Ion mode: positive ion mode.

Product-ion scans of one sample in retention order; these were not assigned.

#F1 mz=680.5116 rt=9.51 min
mass/charge,Rel. Int.
81.030,0.01
233.172,0.01
369.373,0.01
370.313,0.01
669.516,0.01
677.068,0.01
677.466,0.01
678.032,0.03
678.535,0.03
680.511,1.00

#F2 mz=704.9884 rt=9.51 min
mass/charge,Rel. Int.
117.091,0.20
203.050,0.19
233.815,0.25
283.256,0.27
680.511,0.22
681.016,0.20
701.484,0.18
702.471,0.19
702.511,0.30
704.986,1.00

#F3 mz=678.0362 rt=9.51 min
mass/charge,Rel. Int.
99.080,1.00
117.092,0.75
155.177,0.43
311.341,0.70
369.381,0.54
370.309,0.44
429.288,0.43
447.296,0.53
674.491,0.65
675.479,0.47

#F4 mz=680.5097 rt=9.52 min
mass/charge,Rel. Int.
85.102,0.01
233.177,0.01
283.262,0.01
311.329,0.01
312.770,0.01
341.285,0.01
676.785,0.01
678.037,0.04
678.529,0.02
680.513,1.00

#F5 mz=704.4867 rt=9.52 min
mass/charge,Rel. Int.
195.102,0.40
283.262,1.00
283.294,0.86
293.184,0.35
539.285,0.32
648.428,0.44
694.548,0.43
702.001,0.93
702.232,0.41
702.507,0.78

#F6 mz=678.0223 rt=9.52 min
mass/charge,Rel. Int.
81.032,0.42
117.089,1.00
169.194,0.60
175.134,0.45
241.212,0.86
283.263,0.62
371.232,0.42
669.546,0.68
670.023,0.47
678.031,0.61

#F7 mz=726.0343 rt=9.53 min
mass/charge,Rel. Int.
85.101,0.13
108.088,0.08
117.090,0.13
175.134,0.08
283.270,0.12
310.316,0.09
663.452,0.11
685.426,0.11
724.027,0.13
726.028,1.00

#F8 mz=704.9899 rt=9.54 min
mass/charge,Rel. Int.
117.090,0.30
283.266,0.23
327.073,0.15
402.253,0.15
672.001,0.18
701.349,0.17
701.481,0.19
702.510,0.25
703.009,0.28
704.984,1.00

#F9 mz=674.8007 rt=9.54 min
mass/charge,Rel. Int.
85.102,0.44
227.138,0.33
233.178,0.40
283.267,0.53
302.200,0.39
311.324,0.31
369.374,0.46
669.513,0.36
671.549,1.00
672.535,0.42

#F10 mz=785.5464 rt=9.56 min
mass/charge,Rel. Int.
233.177,0.09
235.159,0.06
781.551,0.08
782.038,0.09
782.279,0.08
782.545,0.11
783.032,0.06
783.086,0.06
783.577,0.08
785.549,1.00

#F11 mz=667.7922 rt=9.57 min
mass/charge,Rel. Int.
81.031,0.23
115.074,0.22
117.091,0.22
311.331,0.27
341.286,0.36
369.371,0.34
431.302,0.25
487.322,0.21
665.439,0.21
667.790,1.00

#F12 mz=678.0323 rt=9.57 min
mass/charge,Rel. Int.
117.092,1.00
284.262,0.55
306.750,0.61
311.335,0.47
314.202,0.42
561.367,0.49
621.416,0.45
675.469,0.56
676.486,0.62
678.030,0.69

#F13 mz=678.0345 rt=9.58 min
mass/charge,Rel. Int.
101.091,0.52
117.091,0.49
311.325,0.99
312.258,0.56
369.362,0.63
370.367,0.43
531.355,0.48
675.966,0.70
676.480,0.57
678.028,1.00

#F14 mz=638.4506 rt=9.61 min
mass/charge,Rel. Int.
101.060,0.10
173.089,0.06
203.033,0.06
283.265,0.14
284.269,0.07
456.245,0.06
553.553,0.06
635.434,0.09
636.480,0.10
638.446,1.00

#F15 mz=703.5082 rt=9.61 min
mass/charge,Rel. Int.
101.087,0.08
173.110,0.07
215.150,0.08
369.394,0.08
507.353,0.08
701.030,0.12
701.363,0.11
701.482,0.27
701.801,0.19
703.513,1.00

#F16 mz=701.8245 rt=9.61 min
mass/charge,Rel. Int.
99.118,0.97
203.060,0.68
268.858,0.65
311.340,0.72
369.366,0.88
384.268,0.72
433.216,0.80
545.396,0.75
562.377,0.70
698.522,1.00

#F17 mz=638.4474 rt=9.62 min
mass/charge,Rel. Int.
137.119,0.05
283.264,0.08
284.273,0.06
379.331,0.05
400.828,0.05
545.397,0.05
569.378,0.05
579.035,0.07
635.422,0.07
638.448,1.00

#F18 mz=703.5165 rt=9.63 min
mass/charge,Rel. Int.
186.120,0.13
369.381,0.08
556.417,0.07
679.471,0.09
700.615,0.07
701.473,0.18
701.526,0.07
701.810,0.13
702.001,0.08
703.516,1.00

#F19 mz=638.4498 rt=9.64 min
mass/charge,Rel. Int.
113.136,0.05
157.124,0.05
283.266,0.07
301.176,0.06
308.297,0.06
634.973,0.07
635.437,0.10
635.965,0.12
636.478,0.08
638.446,1.00

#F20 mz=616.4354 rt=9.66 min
mass/charge,Rel. Int.
246.921,0.23
269.934,0.23
289.938,0.27
331.952,0.27
393.972,0.37
455.988,0.28
475.992,0.25
540.005,0.63
558.008,0.27
616.431,1.00

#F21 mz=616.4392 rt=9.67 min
mass/charge,Rel. Int.
229.920,0.30
287.942,0.27
289.943,0.42
329.955,0.22
331.956,0.35
455.986,0.32
475.989,0.29
477.993,0.30
540.004,1.00
558.016,0.70

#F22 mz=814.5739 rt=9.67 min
mass/charge,Rel. Int.
101.094,0.05
115.110,0.09
187.149,0.05
286.856,0.05
735.492,0.07
810.573,0.06
811.625,0.05
811.706,0.05
812.603,0.18
814.570,1.00

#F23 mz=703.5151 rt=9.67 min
mass/charge,Rel. Int.
108.087,0.10
166.128,0.08
175.128,0.09
313.206,0.08
369.370,0.10
443.233,0.08
510.349,0.08
701.478,0.44
701.806,0.34
703.518,1.00

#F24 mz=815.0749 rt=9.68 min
mass/charge,Rel. Int.
101.097,0.05
185.133,0.03
301.207,0.03
309.208,0.04
409.268,0.03
505.343,0.06
811.823,0.03
812.610,0.07
812.833,0.03
815.074,1.00

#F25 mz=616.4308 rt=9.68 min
mass/charge,Rel. Int.
247.931,0.56
267.941,0.42
269.933,0.35
289.943,0.33
331.952,0.40
393.974,0.61
477.993,0.37
540.005,0.66
558.020,0.42
616.438,1.00

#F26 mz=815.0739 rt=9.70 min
mass/charge,Rel. Int.
117.091,0.06
157.097,0.06
223.098,0.04
267.180,0.04
563.380,0.05
619.403,0.06
811.580,0.07
812.092,0.05
812.220,0.06
815.073,1.00

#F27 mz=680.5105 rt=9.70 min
mass/charge,Rel. Int.
311.334,0.01
341.208,0.01
341.289,0.01
371.247,0.01
670.035,0.01
677.468,0.01
678.036,0.03
678.483,0.01
678.542,0.02
680.512,1.00

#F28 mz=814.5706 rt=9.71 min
mass/charge,Rel. Int.
228.834,0.04
314.219,0.05
612.426,0.05
810.578,0.06
811.628,0.05
812.081,0.09
812.538,0.05
812.592,0.08
812.887,0.05
814.574,1.00

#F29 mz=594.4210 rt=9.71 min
mass/charge,Rel. Int.
97.104,0.09
99.075,0.09
187.089,0.12
335.883,0.09
358.372,0.08
591.350,0.08
591.392,0.11
592.444,0.14
592.515,0.11
594.416,1.00

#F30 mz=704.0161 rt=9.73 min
mass/charge,Rel. Int.
117.085,0.05
175.131,0.06
680.512,0.12
701.049,0.07
701.422,0.05
701.475,0.38
701.812,0.55
702.146,0.43
702.484,0.15
704.015,1.00

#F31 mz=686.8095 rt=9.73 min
mass/charge,Rel. Int.
175.129,0.23
243.141,0.26
251.082,0.25
323.140,0.31
403.230,0.23
414.217,0.24
429.287,0.37
683.437,0.24
683.515,0.37
686.801,1.00

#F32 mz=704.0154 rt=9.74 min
mass/charge,Rel. Int.
117.088,0.08
265.117,0.06
277.227,0.07
299.294,0.10
701.480,0.51
701.698,0.07
701.816,0.57
702.142,0.69
702.473,0.17
704.021,1.00

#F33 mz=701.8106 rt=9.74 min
mass/charge,Rel. Int.
117.090,0.15
203.050,0.10
215.146,0.08
305.869,0.08
309.166,0.10
311.329,0.09
369.375,0.13
370.374,0.12
409.266,0.10
701.804,1.00

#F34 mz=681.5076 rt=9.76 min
mass/charge,Rel. Int.
99.117,0.04
117.091,0.04
351.229,0.04
496.834,0.03
670.031,0.03
678.020,0.05
679.063,0.03
679.379,0.05
679.474,0.03
681.517,1.00

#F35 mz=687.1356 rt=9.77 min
mass/charge,Rel. Int.
234.838,0.06
255.152,0.06
313.198,0.07
387.777,0.06
465.347,0.09
515.461,0.09
683.549,0.21
684.558,0.12
685.429,0.12
687.133,1.00

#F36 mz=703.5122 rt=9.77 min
mass/charge,Rel. Int.
113.133,0.05
273.208,0.05
686.301,0.05
701.041,0.08
701.475,0.37
701.599,0.06
701.810,0.39
701.922,0.09
701.958,0.08
703.512,1.00

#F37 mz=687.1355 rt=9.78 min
mass/charge,Rel. Int.
108.086,0.15
117.096,0.07
156.094,0.07
188.778,0.07
190.901,0.09
525.861,0.08
680.492,0.10
685.438,0.20
685.539,0.15
687.135,1.00

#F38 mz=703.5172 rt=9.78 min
mass/charge,Rel. Int.
137.106,0.05
176.135,0.06
186.129,0.05
365.148,0.05
630.647,0.05
672.408,0.06
701.480,0.83
701.548,0.08
701.814,0.65
703.516,1.00

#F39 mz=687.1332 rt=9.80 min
mass/charge,Rel. Int.
175.134,0.07
208.209,0.05
267.177,0.06
576.718,0.04
683.294,0.05
683.981,0.09
684.537,0.05
685.433,0.14
685.541,0.12
687.135,1.00

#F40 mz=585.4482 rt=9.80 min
mass/charge,Rel. Int.
126.062,0.10
221.113,0.08
283.058,0.13
307.157,0.09
327.156,0.08
457.314,0.11
476.004,0.08
558.016,0.08
583.487,0.20
585.450,1.00

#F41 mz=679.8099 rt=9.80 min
mass/charge,Rel. Int.
117.091,0.24
186.125,0.25
233.180,0.37
247.828,0.33
341.280,0.39
546.364,0.25
670.025,0.24
676.791,0.30
677.483,0.25
678.036,1.00

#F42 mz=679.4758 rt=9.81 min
mass/charge,Rel. Int.
117.092,0.47
305.872,0.57
331.224,0.50
369.376,0.50
438.284,0.50
496.337,0.48
545.371,0.45
676.770,0.56
677.123,1.00
679.473,0.44

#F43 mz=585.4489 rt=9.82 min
mass/charge,Rel. Int.
127.149,0.02
258.883,0.02
283.017,0.02
393.968,0.02
510.519,0.03
558.020,0.04
581.617,0.02
583.371,0.03
583.495,0.03
585.449,1.00

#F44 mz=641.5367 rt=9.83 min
mass/charge,Rel. Int.
177.106,0.09
203.024,0.07
341.140,0.08
418.123,0.06
481.357,0.07
611.298,0.07
638.942,0.08
639.338,0.07
639.524,0.11
641.531,1.00

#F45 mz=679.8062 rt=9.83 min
mass/charge,Rel. Int.
85.102,0.36
211.094,0.28
311.340,0.29
331.213,0.31
447.299,0.36
496.330,0.36
671.623,0.27
676.820,0.31
677.487,0.42
678.031,1.00

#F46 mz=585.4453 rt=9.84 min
mass/charge,Rel. Int.
101.071,0.05
204.069,0.05
248.852,0.06
329.982,0.06
419.115,0.06
469.123,0.12
479.832,0.06
558.009,0.07
558.055,0.06
585.446,1.00

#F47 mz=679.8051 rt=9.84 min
mass/charge,Rel. Int.
117.090,0.78
175.132,0.65
247.829,0.58
267.847,0.48
438.291,1.00
496.839,0.47
677.131,0.53
677.465,0.54
677.493,0.63
678.029,0.65

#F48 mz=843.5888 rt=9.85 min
mass/charge,Rel. Int.
388.316,0.16
784.866,0.19
839.923,0.22
840.093,0.37
840.324,0.27
840.598,0.22
841.238,0.35
841.618,0.46
841.833,0.17
843.590,1.00

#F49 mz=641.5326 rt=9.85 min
mass/charge,Rel. Int.
117.964,0.02
195.098,0.01
305.146,0.01
314.143,0.02
473.244,0.01
638.432,0.02
639.078,0.02
639.515,0.04
639.953,0.03
641.533,1.00

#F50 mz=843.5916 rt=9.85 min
mass/charge,Rel. Int.
815.839,0.13
839.604,0.12
840.331,0.15
840.625,0.16
840.910,0.19
841.118,0.16
841.232,0.19
841.614,0.53
841.900,0.19
843.594,1.00

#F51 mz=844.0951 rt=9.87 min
mass/charge,Rel. Int.
368.320,0.09
371.263,0.08
840.895,0.10
841.113,0.14
841.246,0.11
841.398,0.11
841.611,0.40
842.123,0.13
842.564,0.14
844.089,1.00

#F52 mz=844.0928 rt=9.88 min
mass/charge,Rel. Int.
502.839,0.04
677.443,0.05
840.342,0.06
840.601,0.06
841.233,0.10
841.590,0.22
842.118,0.41
842.215,0.05
842.250,0.06
844.091,1.00

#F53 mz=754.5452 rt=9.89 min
mass/charge,Rel. Int.
376.906,0.16
668.469,0.11
750.495,0.29
750.539,0.11
750.844,0.24
751.512,0.12
752.069,0.10
752.513,0.25
752.570,0.10
754.548,1.00

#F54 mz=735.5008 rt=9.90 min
mass/charge,Rel. Int.
99.079,0.10
273.710,0.13
393.191,0.08
731.591,0.08
732.019,0.18
732.524,0.24
733.043,0.16
733.490,0.16
733.536,0.15
735.498,1.00

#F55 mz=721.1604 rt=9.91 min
mass/charge,Rel. Int.
85.071,0.14
185.013,0.12
266.903,0.13
393.218,0.14
518.846,0.13
717.506,0.37
718.507,0.33
719.368,0.12
719.498,0.13
721.159,1.00

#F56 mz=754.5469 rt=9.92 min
mass/charge,Rel. Int.
101.097,0.09
127.154,0.11
217.067,0.11
571.076,0.12
735.486,0.11
751.183,0.12
751.521,0.12
752.063,0.11
752.556,0.14
754.548,1.00

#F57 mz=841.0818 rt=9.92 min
mass/charge,Rel. Int.
87.084,0.95
131.070,0.80
156.102,0.77
493.333,1.00
677.441,0.82
753.551,0.82
784.227,0.75
788.537,0.85
796.577,0.85
796.817,0.80

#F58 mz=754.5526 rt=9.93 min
mass/charge,Rel. Int.
87.043,0.08
251.132,0.10
311.305,0.10
467.316,0.08
586.867,0.07
591.034,0.07
637.168,0.07
751.508,0.10
751.558,0.10
754.552,1.00

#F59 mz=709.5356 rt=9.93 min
mass/charge,Rel. Int.
166.128,0.11
437.265,0.15
705.815,0.13
706.140,0.16
706.479,0.30
706.815,0.43
707.134,0.22
707.188,0.11
707.503,0.22
709.529,1.00

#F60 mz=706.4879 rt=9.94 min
mass/charge,Rel. Int.
99.079,0.06
115.074,0.10
215.151,0.07
669.012,0.08
698.790,0.07
703.511,0.87
703.587,0.07
704.015,1.00
704.517,0.41
706.486,0.51

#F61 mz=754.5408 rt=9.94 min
mass/charge,Rel. Int.
359.160,0.38
447.305,0.45
467.246,0.39
469.297,0.41
525.199,0.38
696.090,0.41
750.836,0.87
751.511,1.00
751.586,0.38
752.555,0.54

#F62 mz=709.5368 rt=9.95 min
mass/charge,Rel. Int.
195.809,0.11
209.081,0.10
706.144,0.51
706.481,0.63
706.825,0.38
707.141,0.22
707.470,0.23
707.517,0.21
707.813,0.11
709.530,1.00

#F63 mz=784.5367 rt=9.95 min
mass/charge,Rel. Int.
363.916,0.13
529.366,0.10
579.464,0.13
672.156,0.10
704.015,0.13
773.966,0.11
781.524,0.14
781.583,0.20
782.526,0.11
784.539,1.00

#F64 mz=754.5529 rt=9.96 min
mass/charge,Rel. Int.
80.949,0.06
108.088,0.09
387.282,0.08
564.358,0.06
612.430,0.07
706.837,0.07
740.511,0.08
752.515,0.09
753.005,0.06
754.550,1.00

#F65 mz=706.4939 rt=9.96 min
mass/charge,Rel. Int.
185.113,0.11
196.133,0.11
197.119,0.11
301.197,0.12
324.214,0.12
374.016,0.11
408.021,0.10
703.515,0.94
704.016,1.00
704.530,0.30

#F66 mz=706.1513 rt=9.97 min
mass/charge,Rel. Int.
89.057,0.09
108.088,0.09
273.183,0.12
351.133,0.09
369.810,0.12
428.843,0.09
703.515,1.00
704.020,0.57
704.525,0.49
706.144,0.47

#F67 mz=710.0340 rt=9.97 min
mass/charge,Rel. Int.
555.446,0.06
681.023,0.07
706.145,0.11
706.482,0.50
706.815,0.42
707.151,0.19
707.365,0.06
707.481,0.18
707.564,0.09
710.034,1.00

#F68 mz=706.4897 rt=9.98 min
mass/charge,Rel. Int.
166.126,0.15
311.198,0.13
666.151,0.13
680.497,0.14
703.513,0.57
704.020,0.55
704.520,0.42
704.696,0.16
704.834,0.13
706.482,1.00

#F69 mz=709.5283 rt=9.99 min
mass/charge,Rel. Int.
203.098,0.08
680.517,0.10
705.815,0.09
706.147,0.70
706.483,1.00
706.816,0.53
707.150,0.38
707.486,0.23
707.539,0.15
709.533,0.94

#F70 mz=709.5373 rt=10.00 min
mass/charge,Rel. Int.
302.211,0.09
705.805,0.08
706.024,0.08
706.149,0.52
706.484,1.00
706.814,0.55
707.151,0.38
707.486,0.16
707.830,0.11
709.531,0.82

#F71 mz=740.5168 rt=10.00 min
mass/charge,Rel. Int.
115.069,0.10
147.021,0.11
387.302,0.10
443.344,0.18
446.782,0.11
523.368,0.09
583.446,0.09
737.516,0.19
738.547,0.15
740.518,1.00

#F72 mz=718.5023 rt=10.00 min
mass/charge,Rel. Int.
379.202,0.26
380.989,0.26
467.803,0.24
551.323,0.43
689.809,0.21
714.808,0.23
715.609,0.41
716.141,0.63
716.515,0.22
718.501,1.00

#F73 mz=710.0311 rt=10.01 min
mass/charge,Rel. Int.
233.173,0.12
373.148,0.09
447.291,0.12
706.150,0.34
706.482,1.00
706.818,0.54
707.153,0.36
707.511,0.14
708.466,0.12
710.029,0.93

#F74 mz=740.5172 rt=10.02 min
mass/charge,Rel. Int.
227.236,0.10
254.175,0.10
311.302,0.16
343.255,0.10
452.314,0.10
737.548,0.11
738.016,0.13
738.377,0.11
738.603,0.12
740.516,1.00

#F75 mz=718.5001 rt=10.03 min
mass/charge,Rel. Int.
233.172,0.09
426.362,0.07
495.271,0.07
607.390,0.07
651.840,0.10
663.448,0.12
685.928,0.07
715.490,0.10
716.034,0.09
718.503,1.00

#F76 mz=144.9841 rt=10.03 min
mass/charge,Rel. Int.
103.954,0.05
121.966,1.00
131.962,0.72
144.980,0.57

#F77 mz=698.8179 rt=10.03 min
mass/charge,Rel. Int.
127.148,0.29
215.150,0.39
311.321,0.26
313.198,0.29
383.301,0.27
545.359,0.31
696.500,0.87
696.700,0.25
696.804,0.26
696.998,1.00

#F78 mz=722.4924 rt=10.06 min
mass/charge,Rel. Int.
439.202,0.11
495.267,0.18
551.329,0.19
607.390,0.16
663.453,0.17
664.454,0.08
685.438,1.00
686.438,0.33
719.008,0.07
720.820,0.10

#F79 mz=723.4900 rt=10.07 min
mass/charge,Rel. Int.
383.140,0.07
439.208,0.07
495.264,0.12
551.335,0.08
607.389,0.05
663.455,0.22
664.458,0.09
685.436,1.00
686.440,0.27
721.156,0.06

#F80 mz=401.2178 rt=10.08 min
mass/charge,Rel. Int.
117.960,0.06
244.085,0.05
273.050,0.05
278.084,0.08
325.142,0.05
352.678,0.22
353.182,0.14
353.677,0.27
360.195,0.06
399.308,1.00

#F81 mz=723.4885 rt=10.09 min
mass/charge,Rel. Int.
383.143,0.08
439.203,0.04
495.265,0.13
551.327,0.10
607.386,0.05
608.394,0.04
663.451,0.14
664.455,0.09
685.436,1.00
686.439,0.33

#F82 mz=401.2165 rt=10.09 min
mass/charge,Rel. Int.
115.963,0.14
117.961,0.09
131.975,0.07
262.055,0.08
352.680,0.39
353.170,0.09
353.680,0.19
368.000,0.07
389.709,0.08
399.306,1.00

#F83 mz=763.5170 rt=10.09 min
mass/charge,Rel. Int.
81.030,0.05
97.072,0.04
101.070,1.00
166.126,0.05
311.296,0.04
575.510,0.04
680.513,0.06
706.149,0.13
706.490,0.08
706.803,0.07

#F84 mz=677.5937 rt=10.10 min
mass/charge,Rel. Int.
311.322,0.17
345.154,0.12
383.148,0.11
551.323,0.17
607.397,0.18
663.440,0.18
674.477,1.00
674.982,0.52
675.478,0.49
675.541,0.13

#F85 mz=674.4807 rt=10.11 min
mass/charge,Rel. Int.
159.118,0.10
279.040,0.10
289.143,0.13
363.921,0.11
493.676,0.10
640.267,0.10
652.519,0.11
671.790,0.13
672.493,0.10
674.471,1.00

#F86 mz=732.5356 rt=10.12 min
mass/charge,Rel. Int.
99.076,0.10
157.128,0.16
194.070,0.09
221.224,0.10
239.095,0.09
681.668,0.10
730.037,0.19
730.497,0.22
731.032,0.14
732.531,1.00

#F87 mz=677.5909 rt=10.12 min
mass/charge,Rel. Int.
261.129,0.22
551.332,0.13
644.565,0.13
663.455,0.39
664.450,0.13
674.475,1.00
674.982,0.68
675.486,0.29
675.974,0.20
677.585,0.20

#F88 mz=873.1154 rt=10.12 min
mass/charge,Rel. Int.
207.164,0.08
348.162,0.09
706.455,0.09
829.565,0.09
845.585,0.12
867.259,0.10
869.844,0.08
870.643,0.18
871.554,0.10
873.120,1.00

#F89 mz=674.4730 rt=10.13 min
mass/charge,Rel. Int.
114.136,0.14
167.207,0.11
169.191,0.13
175.130,0.12
311.330,0.33
369.378,0.36
671.589,0.12
672.006,0.19
672.364,0.14
674.475,1.00

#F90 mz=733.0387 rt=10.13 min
mass/charge,Rel. Int.
81.033,0.76
149.013,0.74
183.213,0.74
241.262,1.00
283.026,0.82
443.312,0.79
489.333,0.89
714.755,0.76
729.473,0.82
730.452,0.82

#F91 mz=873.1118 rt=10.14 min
mass/charge,Rel. Int.
217.098,0.12
289.237,0.08
640.944,0.08
655.408,0.09
869.614,0.08
869.658,0.10
870.116,0.10
870.638,0.16
871.122,0.10
873.115,1.00

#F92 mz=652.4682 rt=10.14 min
mass/charge,Rel. Int.
204.068,0.07
264.263,0.12
347.265,0.09
442.325,0.07
454.964,0.08
483.304,0.11
545.702,0.08
649.978,0.28
650.428,0.17
652.463,1.00

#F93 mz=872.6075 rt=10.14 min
mass/charge,Rel. Int.
243.172,0.06
323.015,0.06
473.165,0.06
770.197,0.07
822.240,0.06
868.609,0.06
869.216,0.07
869.649,0.09
870.650,0.10
872.607,1.00

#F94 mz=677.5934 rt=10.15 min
mass/charge,Rel. Int.
113.135,0.19
155.181,0.20
253.286,0.16
311.330,0.33
369.379,0.23
370.373,0.15
663.454,0.18
674.483,0.91
674.990,1.00
675.481,0.54

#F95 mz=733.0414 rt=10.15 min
mass/charge,Rel. Int.
99.117,0.12
181.086,0.15
255.170,0.12
309.007,0.11
319.338,0.13
725.371,0.12
730.471,0.12
730.566,0.19
731.541,0.10
733.037,1.00

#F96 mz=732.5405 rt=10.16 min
mass/charge,Rel. Int.
117.088,0.09
158.128,0.09
217.193,0.08
233.178,0.08
359.234,0.08
669.536,0.08
719.549,0.10
729.506,0.11
730.561,0.14
732.534,1.00

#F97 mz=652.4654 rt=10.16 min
mass/charge,Rel. Int.
193.009,0.11
293.138,0.10
365.266,0.10
373.056,0.09
447.737,0.12
489.212,0.11
649.468,0.17
650.498,0.11
650.809,0.09
652.465,1.00

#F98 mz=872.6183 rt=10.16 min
mass/charge,Rel. Int.
582.927,0.08
732.990,0.08
792.494,0.12
803.538,0.09
818.564,0.15
869.089,0.08
869.676,0.15
870.078,0.14
870.127,0.28
872.615,1.00

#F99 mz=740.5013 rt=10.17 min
mass/charge,Rel. Int.
251.136,0.11
313.199,0.11
370.963,0.11
709.531,0.16
710.034,0.11
710.524,0.11
737.542,0.11
738.481,0.14
738.852,0.17
740.507,1.00

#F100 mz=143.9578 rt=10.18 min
mass/charge,Rel. Int.
101.952,0.04
104.951,0.03
114.957,0.04
115.954,0.03
116.975,0.04
121.966,1.00
126.970,0.04
131.832,0.04
131.962,0.48
132.958,0.04

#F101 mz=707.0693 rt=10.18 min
mass/charge,Rel. Int.
285.164,0.36
320.156,0.36
423.268,0.34
457.362,0.34
589.900,0.34
619.413,0.49
703.525,0.41
703.994,0.77
704.478,1.00
705.550,0.36

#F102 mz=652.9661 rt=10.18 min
mass/charge,Rel. Int.
204.998,0.16
225.174,0.17
264.279,0.16
288.187,0.18
311.156,0.16
355.285,0.21
630.773,0.18
650.462,0.27
651.421,0.18
652.959,1.00

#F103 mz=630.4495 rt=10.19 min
mass/charge,Rel. Int.
126.050,0.06
158.093,0.07
217.184,0.08
289.140,0.08
311.292,0.10
365.134,0.08
627.458,0.08
628.280,0.07
628.453,0.08
630.452,1.00

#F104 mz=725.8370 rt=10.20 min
mass/charge,Rel. Int.
420.082,0.10
655.108,0.11
685.434,1.00
686.441,0.34
687.435,0.12
710.858,0.10
722.043,0.10
723.503,0.10
724.045,0.18
725.835,0.50

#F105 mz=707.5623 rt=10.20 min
mass/charge,Rel. Int.
101.090,0.46
179.071,0.41
203.048,0.42
231.066,0.52
285.130,1.00
312.261,0.53
702.258,0.40
704.486,0.53
704.987,0.51
705.844,0.47

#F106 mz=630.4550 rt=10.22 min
mass/charge,Rel. Int.
115.964,0.06
117.957,0.06
123.039,0.11
235.141,0.07
239.162,0.08
263.825,0.08
613.583,0.07
627.957,0.08
628.536,0.06
630.454,1.00

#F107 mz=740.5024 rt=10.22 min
mass/charge,Rel. Int.
229.151,0.09
271.123,0.09
279.188,0.09
307.225,0.10
391.261,0.10
409.282,0.11
642.431,0.09
738.518,0.13
738.833,0.11
740.510,1.00

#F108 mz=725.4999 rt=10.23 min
mass/charge,Rel. Int.
117.093,0.09
306.249,0.12
495.262,0.12
663.450,0.10
681.216,0.10
685.438,0.44
686.443,0.33
687.444,0.10
722.547,0.12
725.499,1.00

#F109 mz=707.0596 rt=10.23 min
mass/charge,Rel. Int.
197.218,0.44
233.178,0.41
267.068,0.37
341.279,0.59
660.594,0.44
703.493,0.43
704.006,0.40
704.464,0.38
705.502,0.55
707.052,1.00

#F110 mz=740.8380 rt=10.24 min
mass/charge,Rel. Int.
123.039,0.15
261.910,0.15
271.106,0.14
313.068,0.13
534.875,0.15
545.327,0.15
709.533,0.31
737.548,0.19
737.869,0.15
740.841,1.00

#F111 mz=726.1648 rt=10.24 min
mass/charge,Rel. Int.
251.109,0.12
273.197,0.16
439.295,0.12
685.435,1.00
686.448,0.32
720.287,0.12
723.844,0.20
724.174,0.17
724.512,0.25
726.165,0.86

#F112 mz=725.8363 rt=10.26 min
mass/charge,Rel. Int.
87.050,0.12
183.063,0.13
183.218,0.19
273.190,0.21
359.195,0.13
367.148,0.14
685.434,0.61
686.437,0.39
723.512,0.15
725.830,1.00

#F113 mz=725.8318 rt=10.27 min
mass/charge,Rel. Int.
117.089,0.06
175.137,0.05
299.293,0.07
426.270,0.05
583.401,0.06
664.457,0.05
685.439,0.31
686.443,0.20
723.840,0.09
725.831,1.00

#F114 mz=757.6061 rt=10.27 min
mass/charge,Rel. Int.
202.879,0.22
237.123,0.25
373.211,0.20
694.498,0.25
754.548,0.51
755.052,1.00
755.380,0.30
755.478,0.31
755.524,0.38
755.842,0.21

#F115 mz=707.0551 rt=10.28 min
mass/charge,Rel. Int.
85.100,0.38
217.098,0.35
389.961,0.31
621.409,0.39
700.044,0.38
702.692,0.31
704.002,0.67
704.507,0.44
705.537,0.44
707.061,1.00

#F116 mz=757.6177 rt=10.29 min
mass/charge,Rel. Int.
347.215,0.04
457.008,0.03
753.581,0.04
754.542,0.12
754.956,0.06
755.056,0.14
755.541,0.12
755.591,0.11
756.060,0.06
757.615,1.00

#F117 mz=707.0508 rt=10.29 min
mass/charge,Rel. Int.
253.285,0.91
321.132,0.50
438.290,0.52
445.039,0.52
505.340,0.55
591.847,0.81
680.334,0.52
698.545,0.85
703.463,0.81
707.059,1.00

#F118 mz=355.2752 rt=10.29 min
mass/charge,Rel. Int.
121.064,0.16
175.131,0.32
189.047,0.18
203.056,0.17
209.083,0.20
279.116,0.18
338.362,0.18
353.235,0.28
353.267,0.24
353.356,1.00
